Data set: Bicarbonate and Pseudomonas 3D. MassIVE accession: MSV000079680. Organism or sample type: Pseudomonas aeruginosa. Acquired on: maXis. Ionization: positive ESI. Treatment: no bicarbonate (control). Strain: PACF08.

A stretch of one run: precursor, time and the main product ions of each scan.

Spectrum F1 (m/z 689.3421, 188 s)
200.100 ... 470
286.157 ... 463
373.163 ... 417
414.195 ... 556
430.198 ... 450
442.231 ... 503
456.216 ... 569
460.683 ... 443
469.527 ... 443
474.217 ... 807
478.257 ... 999
494.348 ... 437
551.265 ... 596
561.246 ... 569
589.284 ... 437
656.365 ... 417
674.336 ... 509
675.347 ... 509

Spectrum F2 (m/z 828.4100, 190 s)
225.126 ... 40
242.151 ... 125
243.151 ... 45
258.111 ... 47
276.116 ... 118
328.191 ... 42
341.146 ... 222
341.215 ... 145
391.142 ... 41
454.222 ... 55
471.181 ... 101
488.199 ... 999
489.202 ... 209
490.208 ... 41
556.635 ... 41
587.264 ... 207
588.268 ... 98
828.406 ... 216

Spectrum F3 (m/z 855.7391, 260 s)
110.094 ... 88
199.104 ... 80
217.120 ... 999
218.119 ... 197
230.115 ... 113
249.161 ... 103
250.162 ... 98
261.152 ... 102
275.138 ... 95
330.182 ... 86
437.919 ... 92
545.368 ... 98
553.377 ... 95
650.610 ... 94
658.356 ... 80
684.745 ... 86
686.390 ... 97
843.789 ... 84

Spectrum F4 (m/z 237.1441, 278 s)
61.084 ... 52
105.055 ... 54
130.076 ... 52
150.068 ... 53
153.058 ... 62
159.121 ... 63
167.070 ... 65
168.076 ... 119
179.002 ... 55
179.060 ... 231
180.067 ... 101
181.068 ... 52
192.068 ... 74
193.077 ... 645
193.104 ... 57
194.084 ... 999
195.092 ... 118
226.074 ... 91

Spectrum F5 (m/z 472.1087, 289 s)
177.214 ... 118
180.091 ... 112
183.153 ... 120
191.024 ... 110
209.111 ... 120
213.172 ... 108
216.947 ... 110
241.096 ... 139
247.048 ... 999
247.102 ... 192
247.133 ... 116
248.048 ... 196
251.166 ... 110
256.088 ... 141
257.123 ... 112
276.859 ... 141
309.075 ... 155
457.280 ... 114

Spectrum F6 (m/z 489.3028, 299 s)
98.025 ... 472
120.080 ... 243
129.101 ... 220
135.006 ... 229
169.110 ... 279
183.097 ... 257
251.272 ... 257
266.175 ... 490
310.159 ... 367
313.096 ... 270
322.073 ... 238
369.188 ... 289
413.270 ... 554
413.343 ... 229
414.260 ... 577
444.952 ... 252
470.287 ... 752
489.297 ... 999

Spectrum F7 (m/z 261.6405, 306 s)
88.078 ... 403
93.066 ... 303
97.104 ... 363
117.056 ... 318
123.114 ... 313
131.082 ... 282
132.047 ... 318
146.058 ... 303
152.916 ... 378
158.057 ... 323
159.066 ... 999
162.056 ... 681
172.073 ... 298
173.083 ... 444
175.062 ... 620
186.092 ... 575
190.061 ... 308
247.118 ... 288

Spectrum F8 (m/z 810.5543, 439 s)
104.109 ... 178
134.086 ... 141
147.081 ... 134
165.090 ... 164
177.118 ... 164
184.072 ... 999
207.991 ... 152
240.087 ... 166
247.196 ... 157
289.164 ... 148
291.231 ... 141
335.235 ... 136
341.307 ... 434
397.862 ... 150
433.251 ... 138
505.307 ... 288
529.322 ... 136
794.532 ... 247

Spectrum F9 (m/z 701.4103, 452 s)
133.088 ... 111
135.112 ... 95
142.951 ... 155
147.064 ... 93
184.073 ... 999
210.113 ... 102
213.004 ... 99
218.076 ... 96
237.125 ... 98
315.105 ... 161
316.116 ... 110
317.109 ... 99
339.286 ... 102
393.277 ... 96
405.292 ... 107
409.298 ... 113
417.257 ... 95
701.410 ... 385

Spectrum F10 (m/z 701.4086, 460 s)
95.899 ... 77
130.060 ... 95
184.073 ... 791
199.176 ... 76
211.127 ... 122
315.104 ... 241
315.130 ... 85
377.256 ... 86
406.296 ... 79
407.269 ... 83
409.293 ... 383
409.352 ... 87
410.293 ... 79
503.242 ... 171
513.796 ... 84
555.345 ... 218
563.539 ... 104
701.409 ... 999

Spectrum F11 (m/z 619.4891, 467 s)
118.084 ... 52
119.071 ... 55
184.081 ... 74
186.100 ... 56
268.114 ... 51
301.141 ... 50
307.229 ... 52
312.260 ... 54
317.215 ... 65
319.223 ... 64
320.946 ... 50
321.241 ... 999
322.217 ... 53
322.246 ... 334
323.240 ... 85
363.316 ... 52
367.311 ... 58
619.495 ... 59

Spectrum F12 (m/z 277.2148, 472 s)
91.052 ... 121
93.034 ... 136
102.888 ... 164
111.057 ... 162
119.078 ... 134
121.028 ... 287
145.106 ... 162
149.023 ... 999
149.044 ... 232
149.101 ... 119
150.029 ... 102
150.076 ... 100
157.086 ... 115
159.096 ... 96
188.085 ... 136
196.085 ... 98
201.046 ... 185
214.128 ... 130

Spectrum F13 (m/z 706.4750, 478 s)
133.092 ... 102
167.113 ... 83
177.118 ... 86
184.073 ... 999
185.076 ... 150
207.215 ... 97
233.116 ... 83
247.207 ... 115
291.225 ... 133
319.268 ... 81
321.239 ... 97
349.234 ... 81
351.277 ... 110
364.288 ... 81
377.264 ... 126
405.315 ... 90
665.838 ... 87
706.474 ... 106

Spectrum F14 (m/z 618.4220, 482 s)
117.052 ... 116
165.089 ... 153
177.113 ... 120
209.120 ... 210
236.139 ... 131
247.210 ... 140
291.231 ... 133
305.246 ... 115
317.239 ... 116
321.239 ... 999
321.292 ... 148
333.169 ... 116
336.256 ... 118
347.259 ... 174
349.233 ... 146
475.256 ... 124
574.409 ... 127
618.417 ... 186

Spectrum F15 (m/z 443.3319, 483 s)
111.088 ... 121
132.090 ... 140
165.114 ... 111
167.084 ... 113
179.103 ... 137
180.008 ... 113
184.072 ... 127
207.063 ... 115
236.164 ... 111
271.975 ... 109
284.253 ... 107
309.211 ... 105
318.274 ... 107
356.218 ... 109
371.299 ... 115
381.290 ... 109
405.335 ... 121
443.337 ... 999

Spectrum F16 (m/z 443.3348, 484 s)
101.057 ... 123
107.083 ... 156
121.100 ... 123
131.080 ... 135
132.097 ... 112
157.074 ... 110
194.117 ... 116
209.071 ... 114
209.163 ... 118
223.074 ... 118
223.148 ... 133
228.150 ... 123
263.238 ... 114
269.085 ... 123
276.175 ... 137
385.338 ... 141
397.240 ... 139
443.332 ... 999

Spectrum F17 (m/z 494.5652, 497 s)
85.100 ... 130
93.066 ... 101
101.067 ... 96
107.063 ... 109
111.059 ... 108
116.071 ... 116
118.086 ... 104
119.084 ... 109
135.118 ... 103
184.074 ... 195
211.157 ... 113
224.093 ... 123
242.279 ... 109
363.170 ... 98
387.150 ... 103
395.261 ... 104
448.350 ... 109
494.563 ... 999

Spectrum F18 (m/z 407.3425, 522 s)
114.092 ... 69
125.000 ... 69
133.088 ... 71
135.121 ... 66
159.031 ... 82
184.074 ... 177
221.187 ... 71
263.200 ... 100
265.272 ... 74
272.782 ... 74
315.115 ... 66
325.145 ... 79
332.299 ... 68
361.308 ... 85
366.257 ... 68
405.294 ... 133
405.335 ... 116
407.342 ... 999

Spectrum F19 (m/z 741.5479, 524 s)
121.102 ... 213
146.984 ... 233
184.072 ... 837
264.276 ... 201
313.270 ... 531
403.277 ... 236
552.661 ... 201
558.489 ... 318
559.487 ... 519
599.498 ... 772
600.504 ... 698
601.502 ... 227
601.541 ... 278
603.534 ... 999
682.479 ... 460
683.482 ... 287
684.484 ... 233
741.544 ... 514

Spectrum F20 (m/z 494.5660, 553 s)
95.086 ... 17
124.084 ... 18
140.070 ... 17
142.083 ... 16
165.091 ... 16
184.073 ... 22
221.110 ... 18
242.284 ... 29
253.141 ... 16
257.282 ... 25
309.159 ... 17
363.215 ... 16
408.471 ... 17
420.425 ... 19
447.227 ... 17
491.937 ... 16
492.544 ... 24
494.566 ... 999

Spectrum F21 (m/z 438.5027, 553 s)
98.068 ... 54
100.078 ... 60
120.089 ... 61
121.100 ... 50
177.126 ... 47
183.107 ... 46
223.130 ... 53
242.286 ... 97
244.173 ... 53
244.267 ... 48
256.266 ... 48
270.322 ... 50
318.141 ... 50
349.169 ... 49
363.344 ... 51
397.341 ... 110
401.343 ... 50
438.503 ... 999

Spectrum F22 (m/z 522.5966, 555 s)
95.091 ... 41
101.069 ... 44
111.078 ... 48
125.080 ... 39
140.071 ... 35
158.798 ... 49
184.074 ... 37
213.128 ... 45
226.130 ... 36
238.059 ... 37
242.288 ... 37
270.313 ... 67
282.318 ... 41
320.217 ... 38
338.659 ... 47
401.315 ... 37
477.333 ... 45
522.599 ... 999

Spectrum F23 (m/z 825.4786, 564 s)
113.099 ... 102
184.074 ... 999
202.074 ... 126
225.077 ... 114
282.277 ... 101
283.079 ... 121
303.984 ... 102
305.981 ... 861
306.060 ... 127
311.295 ... 99
391.335 ... 112
437.308 ... 112
488.469 ... 102
587.601 ... 111
648.492 ... 151
725.586 ... 104
765.483 ... 121
825.481 ... 248

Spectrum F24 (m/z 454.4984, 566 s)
137.133 ... 280
141.125 ... 102
158.137 ... 106
185.001 ... 114
207.135 ... 107
226.259 ... 123
233.119 ... 130
254.289 ... 100
256.257 ... 137
258.276 ... 194
271.327 ... 106
333.311 ... 109
354.217 ... 107
387.714 ... 144
401.223 ... 102
437.486 ... 215
452.511 ... 104
454.496 ... 999

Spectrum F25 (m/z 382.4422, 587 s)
53.969 ... 155
93.074 ... 142
97.065 ... 121
107.090 ... 136
116.940 ... 127
119.085 ... 136
123.079 ... 125
131.028 ... 150
132.049 ... 127
139.109 ... 129
156.146 ... 114
187.156 ... 123
257.226 ... 116
319.308 ... 127
323.191 ... 119
336.152 ... 116
364.069 ... 118
382.442 ... 999

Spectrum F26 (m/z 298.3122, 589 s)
93.078 ... 210
102.087 ... 125
107.090 ... 171
121.098 ... 142
171.078 ... 129
186.055 ... 138
189.085 ... 182
198.115 ... 125
200.073 ... 131
214.227 ... 127
215.136 ... 125
227.140 ... 134
227.973 ... 138
237.186 ... 134
238.118 ... 138
256.266 ... 171
257.140 ... 140
298.310 ... 999

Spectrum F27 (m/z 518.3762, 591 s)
109.100 ... 59
124.085 ... 91
132.102 ... 65
174.995 ... 53
227.178 ... 53
254.212 ... 58
264.269 ... 76
270.306 ... 87
305.132 ... 306
306.135 ... 121
361.192 ... 999
361.256 ... 54
361.346 ... 60
362.197 ... 205
417.256 ... 279
418.262 ... 107
473.319 ... 94
474.316 ... 54

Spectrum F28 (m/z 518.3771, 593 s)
125.080 ... 58
139.094 ... 60
150.110 ... 61
165.114 ... 67
173.044 ... 58
249.072 ... 130
270.326 ... 89
305.132 ... 375
352.238 ... 58
361.193 ... 999
362.197 ... 217
363.199 ... 103
369.364 ... 94
417.256 ... 351
418.252 ... 152
473.317 ... 193
474.325 ... 100
516.403 ... 71

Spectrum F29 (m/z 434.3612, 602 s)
93.070 ... 580
118.085 ... 546
124.106 ... 529
134.072 ... 521
137.011 ... 563
137.134 ... 555
153.093 ... 529
157.102 ... 589
174.095 ... 615
175.148 ... 521
179.001 ... 999
198.008 ... 529
199.000 ... 632
307.226 ... 692
327.166 ... 521
392.315 ... 666
432.187 ... 538
434.364 ... 990

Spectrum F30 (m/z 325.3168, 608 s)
84.080 ... 46
84.092 ... 58
97.096 ... 58
99.041 ... 49
106.068 ... 57
112.107 ... 55
152.047 ... 45
224.233 ... 45
238.252 ... 48
252.269 ... 48
256.269 ... 80
266.197 ... 47
266.285 ... 190
282.311 ... 58
284.296 ... 999
285.297 ... 202
286.300 ... 74
310.184 ... 46

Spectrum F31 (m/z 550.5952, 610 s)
74.977 ... 232
121.100 ... 435
138.065 ... 260
145.097 ... 250
254.295 ... 453
264.268 ... 382
265.262 ... 232
282.286 ... 260
282.315 ... 339
294.312 ... 232
317.305 ... 225
377.219 ... 228
464.514 ... 321
487.430 ... 228
492.544 ... 353
509.320 ... 999
510.325 ... 278
545.890 ... 353

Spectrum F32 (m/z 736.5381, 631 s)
164.011 ... 122
165.007 ... 91
184.072 ... 999
185.079 ... 148
186.074 ... 78
270.168 ... 75
444.206 ... 80
496.369 ... 108
543.497 ... 75
574.492 ... 73
575.504 ... 85
577.516 ... 109
593.536 ... 90
598.480 ... 76
599.493 ... 107
663.453 ... 102
695.457 ... 77
733.118 ... 76

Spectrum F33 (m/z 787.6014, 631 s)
108.063 ... 32
123.092 ... 92
124.087 ... 643
125.080 ... 121
126.107 ... 29
184.073 ... 999
185.077 ... 71
525.392 ... 33
551.324 ... 83
552.333 ... 35
607.388 ... 100
608.390 ... 55
663.455 ... 107
663.597 ... 29
664.456 ... 84
665.467 ... 37
716.549 ... 34
787.606 ... 79

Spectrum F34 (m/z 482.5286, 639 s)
176.127 ... 32
226.253 ... 89
240.265 ... 55
254.284 ... 186
255.282 ... 53
256.265 ... 32
256.298 ... 32
258.280 ... 70
259.273 ... 40
282.313 ... 103
283.321 ... 42
286.316 ... 30
324.363 ... 39
397.049 ... 29
464.523 ... 105
465.520 ... 59
480.548 ... 292
482.528 ... 999

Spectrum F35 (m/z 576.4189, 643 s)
124.086 ... 225
127.085 ... 103
165.127 ... 100
251.049 ... 225
256.264 ... 172
280.183 ... 97
281.319 ... 103
307.109 ... 182
363.173 ... 999
364.180 ... 182
372.308 ... 97
419.235 ... 435
475.295 ... 175
531.915 ... 97
536.582 ... 326
537.574 ... 244
573.399 ... 130
573.451 ... 205

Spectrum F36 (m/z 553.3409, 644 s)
151.144 ... 137
190.124 ... 121
254.246 ... 125
254.279 ... 360
264.268 ... 128
282.320 ... 148
284.296 ... 145
311.312 ... 206
441.213 ... 369
492.542 ... 132
494.565 ... 210
497.283 ... 880
498.282 ... 360
499.284 ... 163
550.591 ... 744
550.626 ... 999
551.595 ... 647
551.636 ... 251

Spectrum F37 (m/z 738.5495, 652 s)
132.104 ... 153
183.148 ... 119
184.070 ... 198
185.082 ... 116
186.077 ... 153
187.086 ... 119
210.115 ... 150
221.087 ... 153
245.234 ... 112
265.144 ... 137
331.195 ... 135
453.471 ... 114
575.497 ... 185
601.529 ... 251
641.223 ... 128
734.556 ... 116
735.481 ... 125
738.551 ... 999

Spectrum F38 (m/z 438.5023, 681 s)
85.098 ... 183
97.102 ... 145
101.070 ... 159
105.071 ... 136
109.103 ... 152
123.121 ... 165
125.129 ... 132
137.132 ... 136
145.103 ... 154
167.146 ... 156
174.142 ... 139
189.117 ... 125
207.218 ... 143
233.146 ... 136
255.109 ... 159
393.331 ... 139
394.262 ... 125
438.500 ... 999

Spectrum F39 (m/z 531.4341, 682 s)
95.089 ... 650
101.063 ... 476
111.118 ... 491
121.062 ... 476
249.128 ... 531
269.898 ... 500
271.320 ... 460
282.320 ... 547
284.295 ... 523
291.241 ... 491
323.305 ... 468
352.347 ... 468
353.301 ... 476
523.298 ... 547
528.546 ... 666
529.458 ... 634
529.490 ... 658
529.550 ... 999

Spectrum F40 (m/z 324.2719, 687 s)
93.966 ... 95
98.007 ... 103
99.012 ... 215
107.071 ... 93
110.104 ... 115
112.023 ... 114
127.078 ... 117
129.164 ... 91
149.028 ... 109
149.062 ... 112
158.070 ... 115
168.081 ... 91
186.217 ... 112
196.113 ... 107
203.183 ... 91
219.166 ... 107
236.097 ... 107
324.273 ... 999

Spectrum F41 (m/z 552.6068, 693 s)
86.099 ... 115
97.100 ... 103
111.068 ... 116
208.183 ... 99
226.256 ... 147
229.241 ... 105
254.282 ... 181
259.315 ... 112
268.301 ... 179
282.314 ... 281
283.318 ... 112
310.314 ... 107
464.509 ... 202
482.521 ... 121
534.563 ... 317
535.566 ... 133
536.540 ... 110
550.624 ... 999

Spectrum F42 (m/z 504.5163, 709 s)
81.072 ... 156
85.102 ... 141
99.114 ... 129
124.089 ... 129
133.104 ... 144
178.030 ... 129
253.140 ... 139
256.262 ... 212
257.017 ... 131
267.129 ... 209
291.179 ... 136
382.385 ... 129
424.364 ... 144
460.918 ... 136
476.514 ... 164
484.503 ... 144
489.489 ... 179
504.511 ... 999

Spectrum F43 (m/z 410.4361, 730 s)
107.088 ... 759
109.097 ... 797
111.078 ... 759
124.120 ... 822
132.099 ... 771
139.108 ... 797
158.160 ... 923
161.096 ... 746
169.020 ... 721
172.169 ... 847
190.174 ... 873
200.204 ... 797
214.255 ... 695
269.303 ... 695
270.319 ... 873
271.169 ... 847
281.225 ... 708
353.210 ... 999

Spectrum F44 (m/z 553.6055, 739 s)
177.111 ... 123
209.082 ... 121
254.285 ... 173
264.270 ... 165
268.304 ... 159
271.318 ... 203
278.260 ... 136
282.314 ... 169
347.259 ... 118
456.371 ... 129
464.517 ... 207
508.543 ... 999
509.549 ... 481
510.553 ... 199
521.663 ... 121
535.573 ... 174
550.627 ... 413
551.628 ... 330

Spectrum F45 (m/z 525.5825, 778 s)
81.072 ... 39
95.091 ... 65
121.104 ... 44
242.283 ... 58
254.290 ... 66
265.278 ... 48
267.285 ... 40
268.301 ... 82
270.313 ... 41
271.318 ... 58
282.318 ... 50
464.521 ... 42
506.527 ... 59
508.548 ... 44
508.579 ... 46
522.596 ... 999
523.601 ... 993
525.587 ... 85

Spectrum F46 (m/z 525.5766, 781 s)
118.093 ... 47
222.234 ... 40
251.143 ... 36
254.282 ... 46
266.269 ... 41
270.315 ... 76
272.303 ... 38
282.309 ... 134
286.310 ... 37
288.194 ... 44
298.253 ... 36
506.529 ... 44
507.534 ... 50
522.597 ... 932
522.678 ... 56
523.599 ... 999
523.671 ... 61
525.583 ... 123
